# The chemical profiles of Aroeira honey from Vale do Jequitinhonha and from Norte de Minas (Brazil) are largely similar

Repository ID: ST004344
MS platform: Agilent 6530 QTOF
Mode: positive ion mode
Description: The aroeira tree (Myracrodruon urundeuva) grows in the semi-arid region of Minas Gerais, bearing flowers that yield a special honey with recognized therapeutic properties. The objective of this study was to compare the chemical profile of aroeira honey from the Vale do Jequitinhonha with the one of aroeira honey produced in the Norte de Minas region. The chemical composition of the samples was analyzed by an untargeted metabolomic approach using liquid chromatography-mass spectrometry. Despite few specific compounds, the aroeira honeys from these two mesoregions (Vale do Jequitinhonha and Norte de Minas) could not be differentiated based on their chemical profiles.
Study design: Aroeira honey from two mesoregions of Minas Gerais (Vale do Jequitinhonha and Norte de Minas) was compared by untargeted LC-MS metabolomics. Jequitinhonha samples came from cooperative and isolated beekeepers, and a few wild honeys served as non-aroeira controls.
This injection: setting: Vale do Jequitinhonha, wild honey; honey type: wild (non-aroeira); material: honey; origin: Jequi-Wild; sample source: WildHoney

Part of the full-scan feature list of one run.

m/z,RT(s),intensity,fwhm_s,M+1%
112.956,382,1.7e3,34,-
141.003,382,1.4e3,41,-
393.297,382,1.4e3,23,-
327.048,383,1.8e3,6,29
175.151,383,1.6e3,3,-
312.140,383,1.2e3,3,-
254.994,383,1.1e3,4,-
393.301,383,1.0e3,4,-
175.918,383,9.9e2,6,-
163.040,383,9.8e2,5,-
178.123,383,1.7e3,5,-
245.081,384,1.1e3,5,-
138.056,384,8.9e2,13,-
141.957,385,1.1e3,6,-
105.032,385,1.0e3,8,-
353.127,385,9.2e2,8,-
255.271,385,8.8e2,4,-
136.040,386,1.8e3,12,-
140.956,386,1.4e3,8,-
234.151,386,1.3e3,4,-
166.079,386,1.2e3,3,-
150.113,386,1.2e3,13,-
284.113,386,2.5e3,4,-
138.962,386,1.7e3,4,-
116.931,386,1.5e3,9,-
255.268,386,1.1e3,7,-
303.147,387,9.8e2,8,-
158.996,387,8.9e2,5,-
164.107,387,2.4e3,5,-
217.100,387,1.8e3,4,-
161.060,387,1.2e3,9,-
119.087,388,1.1e3,10,-
248.147,388,9.4e2,4,-
139.039,388,3.2e3,5,-
122.968,388,1.5e3,16,-
125.022,388,9.8e2,2,-
132.102,388,9.8e2,16,-
391.287,389,1.3e3,5,-
294.134,389,1.1e3,3,-
157.008,389,1.1e3,4,-
352.137,389,1.0e3,7,-
245.076,389,9.1e2,5,-
149.060,390,1.8e3,9,-
382.150,390,1.1e3,8,-
140.960,390,1.1e3,5,-
365.190,390,1.1e3,9,-
129.102,390,9.7e2,16,-
202.087,391,2.1e3,4,-
265.023,391,1.5e3,30,-
418.036,391,8.8e2,11,-
150.110,391,9.1e2,11,-
322.129,392,1.3e3,8,-
382.146,392,1.3e3,13,-
120.952,392,1.2e3,4,-
377.191,392,1.4e3,8,-
162.092,392,1.3e3,7,-
208.098,393,1.5e3,12,-
248.150,393,1.2e3,5,-
248.090,393,1.8e3,4,-
122.966,393,1.4e3,7,-
464.062,394,1.2e3,11,-
402.062,394,9.6e2,5,-
132.003,394,9.5e2,10,-
122.096,394,2.9e3,21,-
127.076,394,9.9e2,4,-
124.992,394,9.2e2,6,-
372.104,395,2.0e3,12,-
246.113,395,1.8e3,9,-
210.992,395,1.5e3,5,-
162.130,395,1.4e3,29,-
216.121,395,1.1e3,6,-
262.962,395,1.5e3,4,-
170.998,395,1.4e3,4,-
341.122,396,1.7e3,4,-
136.991,396,1.6e3,4,-
438.137,396,1.2e3,5,-
265.127,396,2.7e3,16,-
178.123,396,1.9e3,7,-
265.078,396,1.5e3,4,-
306.135,396,1.3e3,5,-
292.169,396,1.1e3,5,-
117.057,396,1.0e3,8,-
330.066,396,9.4e2,4,-
391.285,397,1.8e3,14,-
528.147,397,1.2e3,5,-
126.949,397,9.2e2,5,-
143.062,397,8.8e2,6,-
219.046,397,1.3e3,15,-
174.990,397,1.3e3,32,-
264.055,397,1.3e3,6,-
489.101,397,1.0e3,6,-
158.995,397,9.2e2,5,-
331.100,398,2.6e3,5,-
188.068,398,2.1e3,5,-
255.982,398,1.7e3,4,-
531.162,398,1.2e3,5,40
327.050,398,1.2e3,11,-
391.094,398,9.4e2,3,-
332.110,398,9.4e2,5,-
369.112,398,2.9e3,4,-
102.046,398,2.0e3,5,-
312.077,398,1.7e3,9,-
302.011,398,1.6e3,4,-
148.078,398,1.5e3,7,-
353.129,398,1.2e3,7,-
333.105,398,1.1e3,10,-
122.067,398,1.1e3,4,-
106.048,398,1.1e3,3,-
419.316,398,8.7e2,6,-
283.137,399,1.6e3,10,-
475.142,399,1.6e3,7,-
130.066,399,1.1e3,13,-
150.062,399,1.1e3,6,-
454.176,399,9.5e2,3,-
141.961,400,1.3e3,4,-
193.933,400,9.2e2,3,-
110.072,401,1.5e3,14,-
167.034,401,9.4e2,25,-
144.081,401,9.7e2,7,-
324.146,401,9.6e2,13,-
114.066,401,8.8e2,9,-
140.957,402,1.4e3,12,-
162.092,402,1.1e3,13,-
353.121,402,8.7e2,5,-
271.081,402,1.2e3,10,-
182.081,402,1.2e3,4,-
121.029,403,2.5e3,12,-
202.107,403,1.2e3,4,-
324.143,403,8.9e2,4,-
219.076,403,2.5e3,3,-
153.138,403,1.4e3,6,-
136.076,404,1.2e3,7,-
242.098,404,2.7e3,3,-
220.119,404,2.4e3,4,-
245.077,405,9.0e2,10,-
529.199,405,1.8e3,8,-
329.086,405,1.4e3,5,-
116.071,406,3.0e3,5,-
297.237,406,1.2e3,4,-
231.083,406,1.1e3,7,-
135.046,406,1.1e3,4,-
180.973,406,1.1e3,8,-
219.049,406,9.0e2,10,-
354.155,406,2.2e3,5,-
389.179,406,1.8e3,4,-
186.968,406,9.7e2,6,-
309.123,406,8.9e2,6,-
162.131,407,1.1e3,20,-
265.022,407,1.2e3,5,-
107.075,408,1.3e3,5,-
114.949,408,9.1e2,15,-
322.129,409,1.1e3,3,-
135.044,409,9.4e2,23,-
178.123,409,8.9e2,11,-
161.063,409,1.4e3,4,-
265.026,409,1.2e3,4,-
207.032,409,9.8e2,5,-
441.802,410,9.8e2,14,-
134.943,410,1.1e3,5,-
303.149,410,9.3e2,6,-
216.979,410,8.7e2,6,-
138.964,411,1.7e3,17,-
250.107,411,1.5e3,5,-
180.980,411,1.5e3,4,-
216.123,411,1.2e3,4,-
122.057,411,1.1e3,3,-
112.954,411,1.4e3,8,-
127.073,411,1.4e3,4,-
261.043,411,9.3e2,21,-
167.069,411,8.7e2,7,-
217.061,412,3.3e3,8,-
315.157,412,1.6e3,22,-
110.070,412,1.3e3,39,-
303.146,412,9.7e2,18,-
247.107,413,2.7e3,4,-
230.081,413,2.1e3,5,-
329.171,413,1.8e3,10,-
231.081,413,1.3e3,7,-
350.124,414,2.7e3,5,25
227.126,414,1.6e3,4,-
162.113,414,9.4e2,4,-
389.131,414,3.2e3,3,-
205.097,414,3.1e3,4,-
266.139,414,1.2e3,6,-
124.039,415,1.1e3,10,-
234.152,415,9.5e2,6,-
412.159,415,8.7e2,10,-
280.117,416,2.1e3,5,-
140.959,416,1.5e3,17,-
529.200,416,1.0e3,3,-
150.112,416,9.0e2,10,-
265.024,416,1.3e3,6,-
283.079,416,1.1e3,3,-
273.181,416,9.5e2,6,-
391.284,417,1.7e3,12,-
216.064,417,1.7e3,4,-
207.033,417,1.2e3,6,-
106.974,417,1.0e3,6,-
234.077,417,8.8e2,5,-
152.981,418,1.5e3,55,-
